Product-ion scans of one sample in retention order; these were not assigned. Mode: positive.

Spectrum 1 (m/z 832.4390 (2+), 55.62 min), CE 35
mass	INTENSITY
1057.6504	1000
607.2263	626
1058.8220	116
908.6900	113
508.2081	93
1156.2798	85
818.6996	67
1189.1681	58
757.9112	54
1157.0774	54
480.6093	44

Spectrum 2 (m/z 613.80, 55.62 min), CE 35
mass	INTENSITY
595.1700	1000
596.3310	507
571.3878	331
553.9298	304
433.1960	285
528.4575	238
558.8304	183
341.1373	177
543.6584	166
397.1918	155
413.4691	121
509.5440	121
598.6337	105
494.1006	99
292.9220	78
526.1862	78
263.9402	69
577.8267	68

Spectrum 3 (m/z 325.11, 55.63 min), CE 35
mass	INTENSITY
268.1481	1000
269.2368	344
307.2307	93
289.1237	47

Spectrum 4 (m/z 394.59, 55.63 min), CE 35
mass	INTENSITY
377.3144	1000
296.2471	409
376.3899	349
362.7641	212
267.0974	163
274.0617	149
278.7807	134
332.0518	123
118.9890	106
358.7833	91
283.9814	87
323.2447	87
269.1884	57
276.8596	52

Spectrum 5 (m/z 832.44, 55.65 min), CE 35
mass	INTENSITY
607.4326	1000
475.2138	660
820.2084	626
508.2936	502
757.9110	368
784.5016	293
786.3306	280
603.2568	266
690.4825	214
760.9786	204
752.1576	190
724.3303	133
409.7001	129
814.9499	129
788.5294	123
795.6949	97
803.0502	73
736.2902	66

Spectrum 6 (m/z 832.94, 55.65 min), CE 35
mass	INTENSITY
607.3173	1000
508.3271	236
758.0627	110
583.4583	77
608.3973	56

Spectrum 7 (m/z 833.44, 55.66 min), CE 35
mass	INTENSITY
608.3627	1000
607.3156	958
758.3585	456
508.2141	248
583.3281	160
509.3828	150
475.3139	101
580.3154	54
815.1038	53
480.4370	50
586.5101	48
476.3298	47
588.8781	46

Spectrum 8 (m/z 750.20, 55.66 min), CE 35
mass	INTENSITY
690.0401	1000
709.5455	883
587.7773	717
629.8470	335
742.5784	259
673.4708	235
208.7595	122

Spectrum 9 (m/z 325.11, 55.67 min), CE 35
mass	INTENSITY
268.1674	1000
269.2054	217
307.1526	45

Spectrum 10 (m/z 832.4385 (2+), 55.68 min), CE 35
mass	INTENSITY
607.3149	1000
1057.4697	406
908.4949	210
1642.4270	128
1189.1954	94
475.6327	83
718.0753	71
409.2309	70
1156.5262	67
757.9183	66
787.6870	64

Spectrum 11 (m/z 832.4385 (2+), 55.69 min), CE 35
mass	INTENSITY
1057.5339	1000
607.2219	866
508.3088	274
757.8384	196
1058.5254	144
908.6229	144
409.0954	112
1156.7007	108
708.3618	54
749.7339	51
475.4774	48
1255.3096	46

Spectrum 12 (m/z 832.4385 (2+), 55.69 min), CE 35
mass	INTENSITY
607.2525	1000
1058.5613	884
1057.6339	643
909.8210	350
1157.5923	290
608.3102	202
508.2084	181
589.4059	168
583.9069	119
758.4929	105
1062.7329	105
1191.8452	104
609.1395	90
408.9870	86
509.1594	66
1059.8040	65
1469.5614	64
1230.2776	60

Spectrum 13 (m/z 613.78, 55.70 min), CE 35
mass	INTENSITY
595.5038	1000
596.4396	897
515.2065	841
555.3937	778
604.0317	413
594.8941	322
433.0208	320
511.3704	319
536.1475	244
404.8373	198
568.5458	189
345.0128	161
538.5596	152
576.7461	127
248.9657	126
559.2642	108
451.3365	80

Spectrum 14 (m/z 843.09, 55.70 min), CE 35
mass	INTENSITY
788.7479	1000
662.1889	862
657.1432	558
805.8249	545
665.5109	461
753.9929	372
388.2327	371
476.5197	359

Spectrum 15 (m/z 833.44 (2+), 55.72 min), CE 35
mass	INTENSITY
607.2189	1000
1058.5459	637
1057.4774	543
608.4012	496
508.2609	387
1157.5000	324
758.3578	305
909.6476	266
603.4196	140
1156.4525	83
604.1750	75
1062.0857	63
589.0800	56
410.1938	53
1139.8564	46
949.3096	42
1256.7517	42
1215.8690	40

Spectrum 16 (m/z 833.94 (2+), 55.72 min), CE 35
mass	INTENSITY
608.2711	1000
1058.6681	853
1059.8110	660
607.2143	549
605.6374	469
909.2065	399
773.3071	303
1609.6672	250
1057.5699	171
411.2551	170
909.8412	147
685.0606	130
1505.6476	99
1156.9062	95
758.4972	89
1384.7655	84
1180.9459	62
1506.5833	62

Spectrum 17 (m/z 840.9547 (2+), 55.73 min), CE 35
mass	INTENSITY
827.1211	1000
960.7866	1000
743.5881	687
1437.2849	552
805.0300	549
600.2535	507
1074.3777	463
581.4856	449
1004.6332	438
1082.5541	417
822.9420	375
1059.1090	296
782.6050	286
815.0310	273
823.9625	251
607.6106	244
758.8892	240
1061.5983	173

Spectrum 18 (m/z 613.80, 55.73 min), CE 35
mass	INTENSITY
376.9606	1000
567.0674	743
604.4460	696
434.3392	679
555.6799	594
595.2553	586
596.4025	500
587.1998	489
426.3757	449
359.1029	417
317.2870	360
523.0036	335
569.4792	327
518.8685	314
353.1257	278
577.6313	260
444.8984	245
252.9955	243

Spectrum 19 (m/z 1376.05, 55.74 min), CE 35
mass	INTENSITY
1109.1924	1000
1242.5369	410
850.6956	239
701.7068	146
638.5232	137
433.3253	122
1240.8914	93

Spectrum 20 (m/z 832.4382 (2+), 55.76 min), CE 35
mass	INTENSITY
607.3214	1000
1059.6420	951
1058.6826	666
608.3275	557
1057.7094	524
759.0175	443
1158.7540	333
508.3722	308
908.6996	193
476.5135	172
409.0767	142
909.7134	123
1157.7212	112
609.3364	103
720.8720	103
1191.5046	101
410.2374	92
480.0977	82

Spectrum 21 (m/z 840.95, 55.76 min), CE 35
mass	INTENSITY
768.9097	1000
750.0355	550
620.6779	549
643.1964	399

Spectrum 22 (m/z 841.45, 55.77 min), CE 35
mass	INTENSITY
826.8282	1000
795.5405	455
729.1852	412
749.5244	353
823.2158	271
590.3820	205
661.1550	169
668.9402	159
787.6729	113

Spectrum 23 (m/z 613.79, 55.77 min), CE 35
mass	INTENSITY
581.2014	1000
603.9284	759
577.0892	562
601.4206	487
586.8914	340
505.4731	335
499.0657	333
550.8690	291
473.4566	286
594.8629	277
593.1713	193
426.2592	148
481.3132	144
539.1465	138
509.5391	138
334.9478	135
455.1912	134
434.0343	133

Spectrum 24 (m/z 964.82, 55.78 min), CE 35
mass	INTENSITY
900.8683	1000
933.8332	991
915.5913	792
792.1863	331
739.0779	297
681.9295	290
898.6208	201
902.0983	175

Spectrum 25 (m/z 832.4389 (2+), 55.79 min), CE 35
mass	INTENSITY
1058.5605	1000
1059.6311	856
608.2952	855
607.2232	625
1057.5828	616
508.1879	332
758.8785	306
1158.5411	174
1157.4465	163
609.3988	150
1257.6512	136
909.5081	132
509.1353	125
510.1952	112
908.6909	86
475.3948	64
583.6318	61
749.8389	58

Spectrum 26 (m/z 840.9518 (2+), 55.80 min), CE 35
mass	INTENSITY
323.4514	1000
1074.0800	874
277.6453	738
491.4206	681
607.2775	668
823.0648	533
611.9548	406
1362.5602	327
424.1074	315
648.0327	303
608.1622	236
378.6326	215
1189.8208	189

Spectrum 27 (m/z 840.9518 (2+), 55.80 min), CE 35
mass	INTENSITY
755.9927	1000
982.1883	716
1074.7294	546
934.3760	423
875.6274	361
1666.8177	321
1654.5281	270
1201.1959	239
545.6586	224
400.6582	201
685.4924	181
767.7975	164
751.0190	156
607.4505	153
627.9738	136
1057.8066	128
676.5272	97
309.2824	88

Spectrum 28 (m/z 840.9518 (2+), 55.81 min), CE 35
mass	INTENSITY
326.6662	1000
804.1348	684
779.7993	683
1040.1660	598
797.0626	576
1664.4733	324
1670.8427	199

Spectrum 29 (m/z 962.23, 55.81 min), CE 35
mass	INTENSITY
907.2546	1000
834.0504	506
890.5474	376
739.0805	371
925.3868	319
841.6646	279

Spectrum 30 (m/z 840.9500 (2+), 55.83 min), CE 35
mass	INTENSITY
889.8846	1000
734.0862	334
1657.0549	262
958.2513	259
753.1358	237
769.7133	233
822.0590	166
1073.7605	159
642.3218	153
1204.3180	136
1043.6665	105
1626.5653	70
871.5862	66
1172.7346	66
878.6824	58
795.0834	56

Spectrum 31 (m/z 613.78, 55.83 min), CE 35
mass	INTENSITY
438.7984	1000
514.8160	950
567.9949	854
423.1013	617
356.1769	577
513.1488	538
594.9128	467
392.9319	417
564.7751	411
378.2902	404
570.1461	396
585.6443	384
599.8228	360
467.1612	321
578.2209	319
421.2197	283
324.7197	271
357.2356	269

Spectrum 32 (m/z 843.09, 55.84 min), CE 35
mass	INTENSITY
827.5087	1000
777.2261	637
806.9715	333
408.9667	226
743.1154	194
407.2125	168
692.8690	152
824.2421	96

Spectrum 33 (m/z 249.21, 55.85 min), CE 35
mass	INTENSITY
172.9790	1000
230.9299	303
175.0001	111
117.0157	83
202.9374	74
100.9712	67
220.9637	50

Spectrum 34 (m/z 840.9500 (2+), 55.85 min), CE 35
mass	INTENSITY
692.9459	1000
842.6852	921
1664.9723	419
1494.1768	386
387.3562	283
929.7911	262
599.8123	222
844.0567	214
653.4177	183
1678.4437	181
1578.9060	157
752.7508	154
1421.4408	127

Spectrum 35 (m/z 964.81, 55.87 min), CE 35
mass	INTENSITY
622.6255	1000
651.1259	704

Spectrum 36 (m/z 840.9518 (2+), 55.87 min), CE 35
mass	INTENSITY
829.7638	1000
601.3970	765
541.4237	556
1465.4899	425
803.3599	369
797.4371	272
1436.9843	269
1462.0043	195
1635.7542	154
1396.1219	144

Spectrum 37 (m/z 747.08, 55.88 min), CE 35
mass	INTENSITY
232.2005	1000
710.6812	586
501.2775	436
578.5305	435
700.0052	349
615.8015	312
244.0443	291
729.1102	226
554.8432	193
738.6947	123

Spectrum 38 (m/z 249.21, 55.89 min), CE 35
mass	INTENSITY
172.8699	1000
231.0278	940
153.1477	236
117.0793	150
100.8668	131
114.8669	96
206.1054	93
151.1124	73
213.7937	50

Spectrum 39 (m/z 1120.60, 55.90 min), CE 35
mass	INTENSITY
1100.0668	1000
962.9930	620
1057.4790	494
1087.3553	311
1004.6748	305
708.6437	175
678.3606	130

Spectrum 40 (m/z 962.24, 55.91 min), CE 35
mass	INTENSITY
945.5676	1000
953.9434	554
880.8513	410
720.7576	209

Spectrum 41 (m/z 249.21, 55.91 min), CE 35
mass	INTENSITY
172.9684	1000
231.1656	257
159.1145	129
203.0385	77
175.0802	69
100.8792	56
107.1160	52
232.2354	47
188.8329	45

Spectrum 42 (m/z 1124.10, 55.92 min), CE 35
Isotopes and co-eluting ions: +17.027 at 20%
mass	INTENSITY
1045.8286	1000
791.1843	721
826.5503	441
952.5336	269
389.9320	171
852.0049	116

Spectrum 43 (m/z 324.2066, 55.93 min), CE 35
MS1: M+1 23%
mass	INTENSITY
268.2006	1000

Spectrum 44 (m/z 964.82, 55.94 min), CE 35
mass	INTENSITY
795.1479	1000

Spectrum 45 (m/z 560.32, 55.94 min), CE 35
mass	INTENSITY
516.5967	1000
543.1345	852
196.8631	708
397.0887	657
326.1105	461
525.6389	291

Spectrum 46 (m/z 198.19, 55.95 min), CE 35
mass	INTENSITY
181.0648	1000
107.0639	923
180.0422	670
94.9941	653
128.0717	477
110.9111	433
139.0594	420
134.9041	357
84.9395	286
162.9268	264
121.0630	253
152.9448	217
83.1031	196
80.9959	191
82.1163	154
98.1228	145
88.1093	142
105.0029	132

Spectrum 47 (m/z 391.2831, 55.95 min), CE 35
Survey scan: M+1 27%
mass	INTENSITY
148.9916	1000
343.1606	850
374.1329	756
280.0272	569
357.0815	484
383.2317	365
278.9500	327
356.3333	305
338.3673	299
374.9370	219
347.1597	208
167.9860	179
249.0029	164
289.0031	150
125.0662	143
303.2778	143
363.2134	140
297.1406	128

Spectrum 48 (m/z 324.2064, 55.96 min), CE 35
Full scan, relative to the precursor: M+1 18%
mass	INTENSITY
268.1588	1000

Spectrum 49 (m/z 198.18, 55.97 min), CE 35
mass	INTENSITY
107.0853	1000
118.9828	930
94.9314	672
110.9284	653
156.0208	635
163.0755	627
180.0843	603
97.1044	571
169.9477	505
71.0190	495
80.9723	438
181.0261	434
137.9487	348
112.1244	290
153.9979	284
138.9477	241
157.1218	236
95.9586	234

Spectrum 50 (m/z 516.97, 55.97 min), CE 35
mass	INTENSITY
499.0975	1000
469.2267	469
409.3721	397
265.0920	297
304.1531	236
481.1823	231
489.9390	176
449.0948	153
431.4537	142
475.7988	136
337.1685	130
293.1937	121
298.0426	73
219.0779	56
443.2599	56
326.9523	56
378.4034	52

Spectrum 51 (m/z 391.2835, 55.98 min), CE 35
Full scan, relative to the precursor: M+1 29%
mass	INTENSITY
148.9530	1000
374.1029	766
279.0800	704
280.1311	673
378.8530	337
149.9890	333
291.3050	292
355.7791	261
375.1468	243
209.0626	243
380.4082	226
258.9916	216
165.1588	198
167.8564	198
275.0827	187
363.3546	168
346.3654	163
255.2412	157

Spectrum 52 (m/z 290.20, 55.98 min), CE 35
mass	INTENSITY
200.0152	1000
273.1691	941
259.0348	189
241.1483	145
254.9331	121
261.1613	81
244.9723	63
93.0476	42

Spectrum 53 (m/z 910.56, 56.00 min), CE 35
mass	INTENSITY
554.7365	1000
539.0782	740
901.4617	406
874.9117	225
631.9771	199
864.7118	186
888.8921	158
828.6732	143
820.0258	136

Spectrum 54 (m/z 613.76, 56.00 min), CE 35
mass	INTENSITY
600.0891	1000
479.1422	632
553.3607	531
521.2912	497
539.5760	437
355.1461	378
565.6887	375
559.3693	349
577.2728	330
576.4462	298
427.4656	225
468.0336	187
409.2586	174
281.2674	161
567.5727	136
572.8380	135

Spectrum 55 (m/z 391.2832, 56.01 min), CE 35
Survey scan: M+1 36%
mass	INTENSITY
148.9807	1000
278.9290	375
280.0595	358
375.3306	197
325.1292	194
304.7363	188
294.9936	172
253.2853	153
351.2470	153
361.3975	146
349.9823	140
127.1498	139
332.9933	133
171.0125	131
360.4325	124
166.8898	121
343.0296	113
202.9789	109

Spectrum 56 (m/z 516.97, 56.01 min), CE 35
mass	INTENSITY
499.3124	1000
349.1064	630
314.3546	605
471.0862	540
264.3291	292
341.7701	209
410.3451	200

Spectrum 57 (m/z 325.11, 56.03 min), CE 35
mass	INTENSITY
268.1606	1000
269.2338	598
307.1717	229
288.7785	128
163.0620	61
213.1290	55

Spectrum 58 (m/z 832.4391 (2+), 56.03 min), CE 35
mass	INTENSITY
1057.7147	1000
772.1870	827
507.9058	787
607.3286	733
1133.4222	444
1059.0065	421
800.1583	316
1134.0916	312
838.5528	197
583.3170	195
698.3226	167
735.1711	139
476.1279	128
1152.5771	127
1298.4729	115
419.5984	80
1331.1232	68
1283.5884	66

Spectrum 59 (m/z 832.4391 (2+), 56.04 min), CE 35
mass	INTENSITY
607.2087	1000
366.2199	268
715.5169	266
246.4718	237
1418.6167	183
667.2839	151
1057.7859	151
371.0942	95
507.0667	85
663.5693	74

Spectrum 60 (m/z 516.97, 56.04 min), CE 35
mass	INTENSITY
499.1268	1000
436.0627	433
385.3049	317
227.8121	269
340.0612	216
215.1565	216
391.2378	185
404.6749	179
268.1552	153
168.8443	131
249.1615	113
337.2051	78

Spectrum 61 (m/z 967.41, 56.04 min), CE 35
mass	INTENSITY
927.8157	1000
921.7952	671
898.7746	484
836.5509	397
771.2921	369
842.1541	362
949.2155	354
902.4930	347
817.3234	315
881.8020	272
452.3954	269
920.7772	259
884.4208	258
792.6855	238
435.0598	221
894.5946	195
428.3121	167
654.7835	163

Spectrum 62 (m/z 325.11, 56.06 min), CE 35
mass	INTENSITY
268.1459	1000
269.2397	288
307.1014	67
289.0921	59

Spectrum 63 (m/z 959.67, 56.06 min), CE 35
mass	INTENSITY
499.6714	1000
942.6739	169

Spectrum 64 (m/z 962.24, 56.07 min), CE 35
mass	INTENSITY
869.5128	1000
644.2329	283
914.8545	195

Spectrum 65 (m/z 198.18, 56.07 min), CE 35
mass	INTENSITY
120.8932	1000
179.8430	912
111.0103	786
106.9102	735
97.0217	652
139.1066	603
100.0900	551
95.0532	506
109.0044	334
163.1641	314
80.9873	301
70.9774	207
85.0001	196
113.9193	194
128.0636	176
167.9274	160
82.9860	158
178.1636	140

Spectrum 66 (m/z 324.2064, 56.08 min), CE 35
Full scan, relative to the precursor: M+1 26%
mass	INTENSITY
269.1730	1000
307.2983	230
267.8304	173
288.9149	87
279.1137	68
158.9421	63
299.0016	51
308.1102	43
200.9033	43

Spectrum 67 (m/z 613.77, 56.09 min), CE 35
mass	INTENSITY
551.7346	1000
432.9232	713
596.5217	661
519.1013	324
574.7166	271
328.2397	267
411.6502	258
372.8323	256
327.1017	222
594.4503	219
567.6387	214
595.4492	167
499.0526	156
590.4811	136
570.1784	109
370.1673	98
292.1006	98

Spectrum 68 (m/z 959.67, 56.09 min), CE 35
mass	INTENSITY
939.7811	1000
905.5999	754
904.5541	661
765.7000	599
749.8693	567
447.0267	127
625.2559	97

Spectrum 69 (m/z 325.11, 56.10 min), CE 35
mass	INTENSITY
268.1501	1000
269.2395	304
307.1751	87
288.9436	54

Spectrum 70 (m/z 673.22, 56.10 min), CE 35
mass	INTENSITY
572.3325	1000
627.2398	614
386.8650	547
585.6171	446
474.7034	438
485.7135	408
584.4771	314
653.1180	307
353.0021	283
331.0767	260
652.0395	232
655.3848	218
225.7722	162
654.7085	153
487.2390	144
295.9099	142
402.2153	134
420.4684	134

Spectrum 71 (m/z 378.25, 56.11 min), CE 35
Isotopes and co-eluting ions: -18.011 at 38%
mass	INTENSITY
360.4461	1000
342.7866	755
329.1956	637
361.2211	529
364.3194	201
165.0832	200
307.2692	168
145.0471	144
289.3015	136
311.2043	134
216.9219	132
158.8222	122
355.2463	122
126.9769	108
282.9927	107
236.9837	94
291.1649	92
347.1316	90

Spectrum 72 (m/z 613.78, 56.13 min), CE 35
mass	INTENSITY
497.1396	1000
553.3826	917
201.2230	854
536.9295	498
515.3452	313
258.8017	262
595.9520	128

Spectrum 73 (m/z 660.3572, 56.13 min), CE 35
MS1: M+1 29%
mass	INTENSITY
319.3432	1000
645.9025	83
642.8812	73
632.9778	70
255.2859	54
642.2310	43

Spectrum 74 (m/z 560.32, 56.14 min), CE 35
mass	INTENSITY
408.4233	1000
519.2695	671
473.9547	647
436.7230	623
515.0615	606
544.8525	553
265.3027	478
518.3096	418
452.4438	350
309.2865	325
460.0696	266
426.0402	265
267.2799	248
521.9608	196

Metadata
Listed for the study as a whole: food metagenome, blank sample
MS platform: LTQ-FT (Thermo Fisher Scientific)
This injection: organism: food metagenome; food: Lactic acid bacteria beverages
Data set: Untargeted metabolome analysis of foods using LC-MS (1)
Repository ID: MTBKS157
